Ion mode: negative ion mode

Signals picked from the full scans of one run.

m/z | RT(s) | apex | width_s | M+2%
925.224 | 968 | 3.6e1 | 6 | -
182.993 | 968 | 1.3e1 | 5 | -
789.537 | 968 | 1.2e1 | 2 | -
760.604 | 969 | 1.3e1 | 6 | -
135.898 | 969 | 8.1e0 | 3 | -
967.797 | 969 | 4.1e1 | 4 | -
710.470 | 969 | 2.5e1 | 3 | -
126.934 | 969 | 1.3e1 | 8 | -
1134.854 | 970 | 3.9e1 | 8 | -
485.277 | 970 | 3.5e1 | 3 | -
969.790 | 970 | 1.0e1 | 4 | -
465.335 | 970 | 5.2e1 | 20 | -
572.412 | 970 | 3.2e1 | 5 | -
118.931 | 970 | 2.3e1 | 12 | -
1130.809 | 970 | 7.1e0 | 5 | -
437.344 | 971 | 2.3e1 | 9 | -
917.691 | 971 | 1.2e1 | 5 | -
657.405 | 971 | 2.1e1 | 2 | -
713.167 | 972 | 3.2e1 | 5 | -
183.855 | 972 | 1.3e1 | 3 | -
1122.845 | 972 | 2.0e1 | 8 | -
1177.838 | 972 | 1.2e1 | 4 | -
113.927 | 973 | 5.4e1 | 63 | -
184.862 | 973 | 3.8e1 | 15 | -
1106.860 | 973 | 3.4e1 | 4 | -
453.338 | 973 | 2.6e1 | 6 | -
711.496 | 974 | 2.5e1 | 4 | -
184.865 | 974 | 3.7e1 | 12 | -
713.176 | 974 | 3.6e1 | 11 | -
951.777 | 974 | 3.3e1 | 8 | -
759.623 | 974 | 1.6e1 | 6 | -
697.499 | 975 | 3.2e1 | 3 | -
669.491 | 975 | 3.2e1 | 6 | -
466.339 | 975 | 2.9e1 | 4 | -
102.936 | 975 | 2.6e1 | 10 | -
982.761 | 975 | 1.1e1 | 4 | -
220.819 | 975 | 8.1e0 | 4 | -
959.563 | 975 | 6.1e0 | 4 | -
925.214 | 975 | 3.5e1 | 4 | -
114.935 | 975 | 3.0e1 | 23 | -
1106.879 | 975 | 2.6e1 | 5 | -
136.894 | 975 | 1.8e1 | 8 | -
1105.848 | 976 | 4.3e1 | 8 | -
169.874 | 976 | 1.0e1 | 3 | -
952.779 | 976 | 2.1e1 | 6 | -
994.794 | 976 | 1.7e1 | 8 | -
709.482 | 977 | 4.1e1 | 4 | -
901.658 | 977 | 3.8e1 | 7 | -
699.499 | 977 | 2.1e1 | 4 | -
527.433 | 977 | 1.1e1 | 5 | -
681.439 | 977 | 4.2e1 | 5 | -
967.786 | 977 | 3.9e1 | 10 | -
136.891 | 977 | 1.8e1 | 6 | -
670.507 | 977 | 1.6e1 | 3 | -
1091.857 | 977 | 1.4e1 | 4 | -
183.862 | 977 | 1.1e1 | 5 | -
925.219 | 978 | 3.3e1 | 6 | -
759.596 | 978 | 2.2e1 | 5 | -
182.989 | 978 | 1.3e1 | 5 | -
1141.825 | 978 | 1.0e1 | 4 | -
381.285 | 979 | 1.5e1 | 5 | -
691.539 | 979 | 1.5e1 | 4 | -
669.506 | 979 | 3.0e1 | 6 | -
1133.844 | 980 | 5.4e1 | 11 | -
697.483 | 980 | 4.1e1 | 6 | -
437.338 | 980 | 2.7e1 | 9 | -
453.333 | 980 | 4.6e1 | 8 | -
682.451 | 980 | 2.1e1 | 5 | -
1093.784 | 980 | 1.5e1 | 5 | -
445.080 | 981 | 5.5e1 | 3 | -
102.937 | 981 | 2.5e1 | 7 | -
637.137 | 981 | 1.1e1 | 5 | -
201.857 | 981 | 3.7e1 | 11 | -
628.428 | 981 | 3.2e1 | 3 | -
605.274 | 982 | 4.7e1 | 4 | -
915.672 | 982 | 3.0e1 | 8 | -
482.320 | 982 | 2.4e1 | 6 | -
325.187 | 982 | 1.8e1 | 5 | -
1701.199 | 982 | 1.4e1 | 8 | -
980.765 | 983 | 5.6e1 | 4 | -
739.420 | 983 | 2.2e1 | 4 | -
486.282 | 983 | 1.7e1 | 4 | -
641.412 | 983 | 1.7e1 | 6 | -
1296.917 | 983 | 1.0e1 | 4 | -
135.896 | 983 | 8.1e0 | 4 | -
681.446 | 984 | 3.5e1 | 6 | -
283.782 | 984 | 1.7e1 | 5 | -
1161.860 | 984 | 1.7e1 | 7 | -
1089.789 | 984 | 2.1e1 | 5 | -
216.854 | 984 | 2.1e1 | 6 | -
993.765 | 984 | 1.8e1 | 4 | -
123.903 | 984 | 1.6e1 | 7 | -
697.495 | 985 | 3.4e1 | 4 | -
783.430 | 985 | 2.9e1 | 3 | -
773.458 | 985 | 1.8e1 | 4 | -
916.689 | 985 | 1.7e1 | 4 | -
713.503 | 985 | 1.6e1 | 7 | -
766.420 | 985 | 1.3e1 | 5 | -
218.830 | 985 | 1.8e1 | 2 | -
263.169 | 985 | 1.6e1 | 4 | -
